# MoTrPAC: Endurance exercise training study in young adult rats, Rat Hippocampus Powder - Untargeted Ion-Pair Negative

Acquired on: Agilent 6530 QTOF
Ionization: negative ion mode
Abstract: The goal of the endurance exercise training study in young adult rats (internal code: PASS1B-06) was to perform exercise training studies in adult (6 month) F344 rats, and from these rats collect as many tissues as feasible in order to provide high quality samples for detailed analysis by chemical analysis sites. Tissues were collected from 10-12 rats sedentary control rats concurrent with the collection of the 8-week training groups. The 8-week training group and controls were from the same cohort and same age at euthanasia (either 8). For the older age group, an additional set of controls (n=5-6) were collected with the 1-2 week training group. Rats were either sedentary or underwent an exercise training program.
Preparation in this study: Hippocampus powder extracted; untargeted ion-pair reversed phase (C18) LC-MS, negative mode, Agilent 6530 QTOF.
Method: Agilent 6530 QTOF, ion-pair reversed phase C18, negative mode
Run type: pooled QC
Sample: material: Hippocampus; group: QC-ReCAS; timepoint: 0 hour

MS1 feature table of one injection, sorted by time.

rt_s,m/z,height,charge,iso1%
131,710.051,9.5e2,-,-
132,333.143,2.5e3,-,-
132,409.130,1.9e3,-,-
132,250.952,1.5e3,-,-
132,465.145,1.5e3,-,-
132,580.160,1.4e3,-,-
132,616.091,1.4e3,-,-
132,568.225,1.4e3,-,-
132,480.203,1.2e3,-,-
132,705.140,1.1e3,-,-
132,509.101,1.0e3,-,-
132,556.064,9.1e2,-,-
132,492.242,8.9e2,-,-
133,562.205,1.7e3,-,-
133,497.152,1.7e3,-,-
133,644.209,1.3e3,-,-
133,513.111,1.2e3,-,-
133,449.082,1.1e3,-,-
133,289.184,1.0e3,-,-
133,570.136,9.3e2,-,-
134,360.130,2.6e3,-,-
134,338.056,1.7e3,-,-
134,459.119,1.4e3,-,-
134,486.221,1.3e3,-,-
134,591.105,9.7e2,-,-
134,553.066,9.1e2,-,-
135,452.083,2.7e3,-,-
135,605.164,1.5e3,-,-
135,554.057,1.3e3,-,-
136,446.065,1.5e3,-,-
136,562.993,1.3e3,-,-
137,398.982,1.1e3,-,-
139,628.044,2.2e3,-,-
139,534.085,2.1e3,-,-
139,99.926,1.8e3,-,-
139,621.003,1.3e3,-,-
139,792.054,9.9e2,-,-
140,458.103,2.0e3,-,-
140,638.979,1.5e3,-,-
140,288.077,1.5e3,-,-
140,540.105,1.3e3,-,-
140,548.038,1.3e3,-,-
140,710.047,1.3e3,-,-
140,570.055,1.2e3,-,-
140,494.072,1.0e3,-,-
140,692.079,9.7e2,-,-
140,143.992,9.3e2,-,-
140,646.022,9.2e2,-,-
140,674.054,8.3e2,-,-
142,617.116,1.4e3,-,-
142,383.142,1.2e3,-,-
142,659.098,1.0e3,-,-
142,558.078,9.3e2,-,-
142,716.062,8.8e2,-,-
143,365.169,3.5e3,-,-
143,529.176,3.0e3,-,-
143,618.222,2.7e3,-,-
143,594.230,2.5e3,-,-
143,277.083,2.1e3,-,-
143,459.125,2.0e3,-,-
143,465.146,2.0e3,-,-
143,671.323,1.9e3,-,-
143,694.204,1.8e3,-,-
143,376.098,1.6e3,-,-
143,547.149,1.5e3,-,-
143,215.065,1.5e3,-,-
143,606.271,1.4e3,-,-
143,208.985,1.4e3,-,-
143,464.037,1.4e3,-,-
143,765.278,1.2e3,-,-
143,758.233,1.2e3,-,-
143,423.082,1.2e3,-,-
143,505.085,1.1e3,-,-
143,517.139,1.1e3,-,-
143,377.122,1.0e3,-,-
143,783.119,9.5e2,-,-
143,723.130,9.5e2,-,-
143,670.209,9.1e2,-,-
143,620.131,8.9e2,-,-
144,600.249,3.4e3,-,-
144,442.262,2.6e3,-,-
144,524.265,2.6e3,-,-
144,589.319,2.4e3,-,-
144,470.055,2.4e3,-,-
144,552.060,2.3e3,-,-
144,541.128,2.3e3,-,-
144,430.224,2.2e3,-,-
144,605.160,2.2e3,-,-
144,612.203,1.9e3,-,-
144,530.198,1.8e3,-,-
144,478.142,1.8e3,-,-
144,595.338,1.8e3,-,-
144,682.255,1.7e3,-,-
144,629.153,1.7e3,-,-
144,576.161,1.7e3,-,-
144,700.225,1.6e3,-,-
144,368.077,1.6e3,-,-
144,665.303,1.6e3,-,-
144,610.074,1.5e3,-,-
144,776.210,1.5e3,-,-
144,676.232,1.4e3,-,-
144,683.271,1.4e3,-,-
144,771.301,1.3e3,-,-
144,402.158,1.3e3,-,-
144,753.326,1.3e3,-,-
144,583.299,1.2e3,-,-
144,454.215,1.1e3,-,-
144,543.126,1.1e3,-,-
144,718.222,1.1e3,-,-
144,858.208,1.1e3,-,-
144,674.128,9.8e2,-,-
144,853.301,9.8e2,-,-
144,774.209,9.2e2,-,-
144,115.921,8.5e2,-,-
145,396.139,3.4e3,-,-
145,212.091,3.4e3,-,-
145,512.226,3.0e3,-,-
145,359.150,3.0e3,-,-
145,289.185,2.5e3,-,-
145,130.088,2.3e3,-,-
145,536.218,2.1e3,-,-
145,380.177,2.1e3,-,-
145,371.188,1.7e3,-,-
145,549.218,1.7e3,-,-
145,117.929,1.6e3,-,-
145,453.192,1.6e3,-,-
145,625.130,1.4e3,-,-
145,611.178,1.4e3,-,-
145,472.126,1.4e3,-,-
145,770.185,1.3e3,-,-
145,689.292,1.3e3,-,-
145,561.170,1.3e3,-,-
145,781.117,1.2e3,-,-
145,701.107,1.1e3,-,-
145,688.178,1.1e3,-,-
145,527.069,1.1e3,-,-
145,571.158,1.0e3,-,-
145,680.153,9.0e2,-,-
146,623.132,2.4e3,-,-
146,487.131,2.2e3,-,-
146,132.924,1.7e3,-,-
146,430.076,1.5e3,-,-
146,359.004,1.4e3,-,-
146,774.095,1.0e3,-,-
146,787.143,9.3e2,-,-
147,370.080,2.3e3,-,-
147,699.113,1.5e3,-,-
147,625.204,1.3e3,-,-
147,630.037,1.1e3,-,-
147,564.011,1.1e3,-,-
147,616.093,1.1e3,-,-
147,619.114,1.0e3,-,-
148,546.041,1.9e3,-,-
148,528.069,1.6e3,-,-
148,588.033,1.2e3,-,-
148,576.107,1.2e3,-,-
148,325.065,1.2e3,-,-
148,554.126,1.2e3,-,-
148,570.051,1.0e3,-,-
148,792.052,9.4e2,-,-
149,628.036,1.8e3,-,-
149,441.007,1.5e3,-,-
149,692.063,1.2e3,-,-
149,722.004,1.0e3,-,-
149,670.030,9.6e2,-,-
150,634.063,1.6e3,-,-
150,401.051,1.2e3,-,-
150,652.051,9.4e2,-,-
150,494.071,8.4e2,-,-
150,664.010,8.3e2,-,-
151,720.976,1.4e3,-,-
152,576.939,1.6e3,-,-
152,769.906,8.8e2,-,-
153,463.011,2.0e3,-,-
153,456.995,1.7e3,-,-
154,505.000,1.3e3,-,-
154,234.977,1.1e3,-,-
154,639.968,8.4e2,-,-
155,538.997,1.7e3,-,-
155,610.915,1.6e3,1,59
155,674.937,1.6e3,-,-
155,558.966,1.4e3,-,-
155,734.928,1.2e3,-,-
155,640.965,1.2e3,-,-
155,680.960,1.0e3,1,68
155,703.002,8.9e2,-,-
155,578.933,8.9e2,-,-
155,690.910,8.4e2,-,-
156,638.973,1.9e3,-,-
156,656.948,1.6e3,-,-
156,498.981,1.6e3,-,-
156,598.958,1.5e3,-,-
156,545.014,1.5e3,-,-
156,476.966,1.3e3,-,-
156,714.956,1.3e3,-,-
156,616.924,1.3e3,-,-
156,532.926,1.2e3,-,-
156,774.917,8.8e2,-,-
156,510.935,8.7e2,-,-
157,217.003,3.2e3,-,-
157,556.970,2.9e3,-,-
157,632.955,1.5e3,-,-
157,698.937,1.1e3,-,-
157,511.951,1.1e3,-,-
157,1039.932,1.0e3,-,-
157,652.921,1.0e3,-,-
157,674.948,9.8e2,-,-
157,714.875,8.7e2,-,-
158,574.949,1.8e3,-,-
158,374.992,1.5e3,-,-
158,716.954,1.2e3,-,-
158,814.932,1.1e3,-,-
158,607.906,9.8e2,-,-
158,59.015,8.5e2,-,-
159,474.968,2.0e3,-,-
159,562.989,1.7e3,-,-
159,592.939,1.3e3,-,-
159,482.984,1.2e3,-,-
159,614.922,1.1e3,-,-
159,658.944,1.0e3,-,-
159,572.944,1.0e3,-,-
159,662.986,9.2e2,-,-
159,550.888,9.1e2,-,-
159,531.918,8.8e2,-,-
159,694.906,8.5e2,-,-
160,398.981,1.3e3,-,-
160,580.985,1.2e3,-,-
160,650.925,9.8e2,-,-
160,632.886,9.7e2,-,-
160,587.004,9.1e2,-,-
160,687.914,8.7e2,-,-
161,381.009,1.5e3,-,-
161,392.965,1.2e3,-,-
161,654.928,9.3e2,-,-
162,696.929,1.0e3,-,-
164,630.881,9.3e2,-,-
168,611.924,8.4e2,-,-
171,529.923,1.2e3,-,-
173,514.959,8.6e2,-,-
174,576.943,1.5e3,-,-
177,156.944,9.0e2,-,-
179,491.009,8.4e2,-,-
183,129.061,1.8e3,-,-
188,610.908,1.1e3,-,-
190,476.965,8.4e2,-,-
193,598.957,1.4e3,-,-
193,534.919,9.9e2,-,-
193,592.933,9.7e2,-,-
194,234.976,1.3e3,-,-
195,529.924,1.4e3,-,-
195,734.924,1.1e3,-,-
195,596.955,9.9e2,-,-
195,510.938,8.6e2,-,-
195,416.980,8.5e2,-,-
196,516.955,1.9e3,-,-
196,616.922,8.5e2,-,-
197,236.971,9.8e2,-,-
197,674.944,9.3e2,-,-
201,658.941,9.8e2,-,-
201,514.954,8.9e2,-,-
202,518.952,8.8e2,-,-
202,593.947,8.3e2,-,-
203,472.965,8.5e2,-,-
204,435.967,9.3e2,-,-
204,690.912,8.9e2,-,-
206,638.970,1.1e3,-,-
206,674.945,9.6e2,-,-
207,638.977,8.6e2,-,-
208,511.949,9.8e2,-,-
208,710.883,9.4e2,-,-
208,605.911,8.6e2,-,-
209,498.983,1.5e3,-,-
209,556.972,1.4e3,-,-
209,532.922,9.1e2,-,-
210,117.929,8.4e2,-,-
211,652.911,8.6e2,-,-
212,141.017,1.1e3,-,-
212,492.938,9.4e2,-,-
214,398.981,9.7e2,-,-
215,592.940,1.0e3,-,-
215,734.921,8.6e2,-,-
216,159.941,1.3e3,-,-
216,607.905,1.0e3,1,59
216,605.909,9.0e2,-,-
216,471.936,8.9e2,-,-
217,124.008,1.4e3,-,-
217,552.886,9.1e2,-,-
218,118.925,1.5e3,-,-
218,447.920,9.4e2,-,-
219,267.074,1.4e3,-,-
219,535.155,1.3e3,-,-
219,511.960,1.2e3,-,-
219,429.949,1.1e3,-,-
219,425.064,1.0e3,-,-
220,443.036,1.0e3,-,-
222,151.062,1.2e3,-,-
223,537.028,1.4e3,-,-
223,366.999,1.3e3,-,-
223,516.046,1.0e3,-,-
223,540.035,1.0e3,-,-
223,678.065,9.6e2,-,-
223,907.031,8.9e2,1,76
223,725.035,8.7e2,-,-
224,515.046,1.8e3,-,-
224,132.923,1.8e3,-,-
224,700.045,1.6e3,-,-
224,500.082,1.3e3,-,-
224,723.029,1.1e3,-,-
224,718.020,1.1e3,1,48
224,1076.063,9.4e2,-,-
224,534.017,9.3e2,-,-
224,538.028,8.4e2,-,-
225,315.081,2.9e3,1,21
225,215.960,1.8e3,-,-
225,548.983,1.0e3,-,-
225,332.050,1.0e3,-,-
225,885.045,8.8e2,-,-
226,331.046,2.7e3,-,-
226,201.981,1.8e3,-,-
226,522.063,1.5e3,-,-
226,707.065,1.2e3,-,-
226,706.061,1.2e3,-,-
226,346.011,1.1e3,-,-
226,721.027,1.1e3,-,-
226,740.001,1.0e3,1,76
226,911.035,8.8e2,-,-
226,1117.014,8.6e2,-,-
226,728.044,8.5e2,-,-
227,337.064,1.2e3,-,-
227,705.055,9.0e2,-,-
228,414.126,2.4e3,-,-
228,353.028,1.5e3,-,-
229,436.109,1.4e3,-,-
229,117.929,1.1e3,-,-
232,134.895,2.0e3,-,-
232,267.073,1.4e3,-,-
232,535.154,1.2e3,-,-
233,141.017,1.3e3,-,-
233,443.035,1.1e3,-,-
233,199.851,9.8e2,-,-
233,136.892,9.0e2,-,-
234,425.063,9.5e2,-,-
237,472.967,8.7e2,-,-
238,474.967,1.3e3,-,-
238,574.944,1.1e3,-,-
238,410.937,9.6e2,-,-
238,705.879,9.0e2,-,-
239,955.969,1.1e3,-,-
239,638.974,9.8e2,-,-
239,590.870,8.7e2,-,-
240,118.925,1.4e3,-,-
241,217.003,2.2e3,-,-
241,529.924,1.5e3,-,-
241,656.950,1.1e3,-,-
241,592.938,1.1e3,-,-
241,538.998,1.0e3,-,-
241,758.866,9.1e2,-,-
241,573.965,8.7e2,-,-
242,374.993,1.1e3,-,-
242,422.996,9.8e2,-,-
242,687.912,9.7e2,-,-
242,693.920,9.4e2,-,-
243,534.929,8.9e2,-,-
244,576.936,1.3e3,-,-
244,516.954,1.3e3,-,-
244,611.927,1.2e3,-,-
244,392.966,1.1e3,-,-
244,632.955,1.1e3,-,-
244,572.941,1.0e3,-,-
245,447.921,1.2e3,-,-
245,381.010,1.1e3,-,-
245,398.983,1.0e3,-,-
245,650.928,1.0e3,-,-
245,689.908,8.9e2,-,-
247,612.909,1.1e3,-,-
247,435.966,9.7e2,-,-
248,492.942,8.5e2,-,-
249,556.970,1.6e3,-,-
249,130.944,1.5e3,-,-
249,598.957,1.2e3,-,-
249,730.931,8.8e2,-,-
250,429.950,1.3e3,-,-
250,199.851,1.1e3,-,-
250,456.996,1.1e3,-,-
250,463.013,9.3e2,-,-
251,511.953,1.4e3,-,-
251,498.982,1.1e3,-,-
251,472.966,1.1e3,-,-
251,531.918,1.0e3,-,-
251,652.926,1.0e3,-,-
251,593.950,1.0e3,-,-
252,480.986,1.1e3,-,-
252,299.006,9.4e2,-,-
254,124.008,2.6e3,-,-
254,159.940,1.8e3,-,-
258,436.050,1.1e3,-,-
259,231.955,2.8e3,-,-
259,132.030,2.2e3,-,-
260,303.017,9.0e2,-,-
261,317.978,8.4e2,-,-
